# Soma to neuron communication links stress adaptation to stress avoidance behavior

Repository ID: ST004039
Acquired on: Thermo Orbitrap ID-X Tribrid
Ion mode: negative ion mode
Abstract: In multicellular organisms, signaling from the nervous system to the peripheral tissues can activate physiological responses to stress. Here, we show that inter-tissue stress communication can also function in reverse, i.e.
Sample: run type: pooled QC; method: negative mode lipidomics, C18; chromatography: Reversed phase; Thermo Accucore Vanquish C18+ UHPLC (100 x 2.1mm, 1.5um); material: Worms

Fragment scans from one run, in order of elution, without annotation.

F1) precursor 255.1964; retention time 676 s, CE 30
87.0090:60 255.1973:999

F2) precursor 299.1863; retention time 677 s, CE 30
59.0139:606 71.0493:313 87.0088:602 101.1296:303 148.0057:293 258.1278:333 299.1882:999

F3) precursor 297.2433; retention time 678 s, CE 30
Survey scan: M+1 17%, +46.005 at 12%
179.1124:44 297.2434:999

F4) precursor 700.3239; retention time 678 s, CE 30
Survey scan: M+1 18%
140.0127:170 174.9458:160 200.2049:131 251.2019:515 255.2347:274 265.2171:999 322.7079:207 594.7743:153

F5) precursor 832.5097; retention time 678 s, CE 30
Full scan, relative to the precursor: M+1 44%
269.2502:475 294.7780:156 301.2177:999 438.4333:156 750.5079:264

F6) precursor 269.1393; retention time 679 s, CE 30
199.1309:829 269.1414:999

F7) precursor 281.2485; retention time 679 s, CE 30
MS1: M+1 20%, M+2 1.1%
154.9152:13 281.2486:999

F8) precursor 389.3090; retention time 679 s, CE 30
53.4614:55 59.0138:999 73.3708:63 79.3148:71 87.0087:120 96.7571:63 189.6495:64 244.1543:70 251.4839:69

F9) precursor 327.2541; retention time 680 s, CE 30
59.0140:650 110.0013:186 169.0542:225 308.7690:208 309.2459:227 327.2575:999

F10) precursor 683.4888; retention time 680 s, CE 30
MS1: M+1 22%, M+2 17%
188.4271:736 277.5147:999 434.7760:809 531.7314:805

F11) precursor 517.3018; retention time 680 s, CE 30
59.0139:999 113.0613:270 194.9767:277 353.4291:251 408.9132:268 471.7458:237

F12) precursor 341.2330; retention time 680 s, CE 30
59.0140:592 265.8981:403 322.9537:400 333.7520:467 341.2308:999

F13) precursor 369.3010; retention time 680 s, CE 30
53.0333:898 92.9875:999 179.9928:873 232.2475:945 307.9718:895

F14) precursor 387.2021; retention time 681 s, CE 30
59.0137:999 87.0089:225 159.0830:218 298.3142:216 387.1995:513

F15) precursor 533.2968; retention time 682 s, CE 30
59.0137:999 168.1265:464 175.0440:416 219.1607:541 372.3025:495

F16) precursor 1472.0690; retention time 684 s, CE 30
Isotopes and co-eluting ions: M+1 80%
241.2185:340 253.2173:862 255.2341:261 267.2328:999 275.3401:112 281.2499:188 688.4958:671 1401.5441:123

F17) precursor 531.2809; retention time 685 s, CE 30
59.0139:999 70.9983:557 124.1651:474 249.9875:470 406.1215:500 446.1138:516 480.3654:544

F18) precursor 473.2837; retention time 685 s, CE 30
57.0347:87 59.0139:485 87.0090:138 127.9305:103 473.2813:999

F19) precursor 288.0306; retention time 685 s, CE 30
59.0138:999 203.9722:99 227.9728:121

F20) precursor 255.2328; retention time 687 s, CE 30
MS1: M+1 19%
87.0085:7 255.2325:999

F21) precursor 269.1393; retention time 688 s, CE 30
219.8829:999

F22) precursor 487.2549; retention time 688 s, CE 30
59.0139:999 143.9430:358 159.8491:375 395.4427:333 460.4902:355

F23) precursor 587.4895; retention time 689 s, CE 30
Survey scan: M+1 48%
103.7736:828 106.4610:997 106.4709:847 206.6183:999 380.4668:889

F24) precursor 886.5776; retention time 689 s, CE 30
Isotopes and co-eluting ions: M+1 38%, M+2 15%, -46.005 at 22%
111.8625:98 141.0167:999 227.8117:116 236.1668:118 295.2687:129 301.2174:378 431.2041:102 768.8000:115 773.5273:104

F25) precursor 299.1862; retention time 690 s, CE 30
57.0346:349 59.0139:935 87.0090:606 185.8274:291 212.0169:347 299.1891:999

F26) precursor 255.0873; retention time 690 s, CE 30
87.0087:999

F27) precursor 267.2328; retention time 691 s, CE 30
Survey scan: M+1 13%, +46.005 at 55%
52.4441:59 63.9318:51 78.1404:59 119.2516:66 126.4857:50 159.3123:52 267.2327:999

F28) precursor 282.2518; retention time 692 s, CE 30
83.1939:63 127.4388:65 152.3672:79 154.9948:65 159.0040:63 251.5280:66 282.2519:999

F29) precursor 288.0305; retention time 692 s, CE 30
59.0138:999 185.9626:46 203.9725:98 227.9732:170

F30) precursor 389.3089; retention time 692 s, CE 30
57.0344:68 59.0138:999 59.2658:54 91.7448:58 240.2907:59 383.6110:60

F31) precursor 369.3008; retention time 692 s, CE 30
59.0139:999 71.9919:398 87.0097:495 283.7314:462

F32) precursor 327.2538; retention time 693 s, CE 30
59.0139:556 71.8983:140 99.0457:149 113.0618:160 327.2566:999

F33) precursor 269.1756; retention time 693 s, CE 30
59.0144:413 269.1752:999

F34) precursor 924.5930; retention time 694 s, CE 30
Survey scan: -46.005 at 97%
116.4402:440 141.0170:999 173.9598:425 641.7772:500

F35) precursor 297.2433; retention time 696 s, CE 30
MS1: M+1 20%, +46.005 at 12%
297.1723:65 297.2065:93 297.2431:999 297.2795:122

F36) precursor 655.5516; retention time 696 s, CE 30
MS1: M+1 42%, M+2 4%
122.8369:787 141.1861:946 312.8438:999

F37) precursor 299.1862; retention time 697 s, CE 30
59.0139:819 87.0090:385 103.8641:380 108.9059:301 201.8647:341 217.0041:365 273.2349:358 281.2133:395 299.1884:999

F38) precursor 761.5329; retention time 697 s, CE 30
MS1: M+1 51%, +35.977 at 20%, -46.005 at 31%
181.0267:214 269.2494:829 281.2483:999 761.5408:572

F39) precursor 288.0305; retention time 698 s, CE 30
59.0138:999 185.9628:51 203.9731:118 227.9733:152 228.9806:51

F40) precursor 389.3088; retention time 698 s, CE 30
57.0344:68 59.0138:999 87.0089:64 367.2091:49

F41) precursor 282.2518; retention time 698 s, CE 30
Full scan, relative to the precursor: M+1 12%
50.6791:74 68.3178:76 76.3496:67 192.2348:62 236.5055:73 282.2516:999

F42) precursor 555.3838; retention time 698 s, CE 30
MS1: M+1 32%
103.8560:18 147.0482:22 181.9239:19 198.1153:23 480.4980:24 555.3843:999

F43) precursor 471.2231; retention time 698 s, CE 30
55.9931:300 58.9040:330 59.0140:999 112.9855:314 142.0464:274 162.2102:328

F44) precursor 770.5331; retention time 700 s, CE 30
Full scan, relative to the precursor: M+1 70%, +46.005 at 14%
199.8543:113 267.2329:999 279.2344:294 295.2656:418 319.9177:112 662.9730:97 770.5336:254

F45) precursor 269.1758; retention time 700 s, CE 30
199.1341:458 269.1772:999

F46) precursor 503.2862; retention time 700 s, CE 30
54.5524:344 58.6507:382 59.0138:999 101.4726:366 145.9650:334 200.2262:405

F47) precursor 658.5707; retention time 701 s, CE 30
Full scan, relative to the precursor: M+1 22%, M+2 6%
72.1712:812 80.3455:848 81.3258:999 85.2529:804 172.4714:849 178.4526:910 221.6706:773 285.9530:784 447.4395:888

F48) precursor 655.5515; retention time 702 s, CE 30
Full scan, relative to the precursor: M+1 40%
82.1161:879 119.0953:999 132.2934:837 139.6048:737

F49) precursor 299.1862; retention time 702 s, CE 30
57.0342:307 59.0139:588 73.0296:304 87.0089:569 217.0041:318 299.1888:999

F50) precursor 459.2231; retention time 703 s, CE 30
59.0139:999 113.0609:313 314.2628:306

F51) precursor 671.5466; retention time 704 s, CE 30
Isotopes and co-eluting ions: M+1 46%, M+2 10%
156.1452:826 188.9312:799 326.3233:999 395.8773:829 498.2104:810
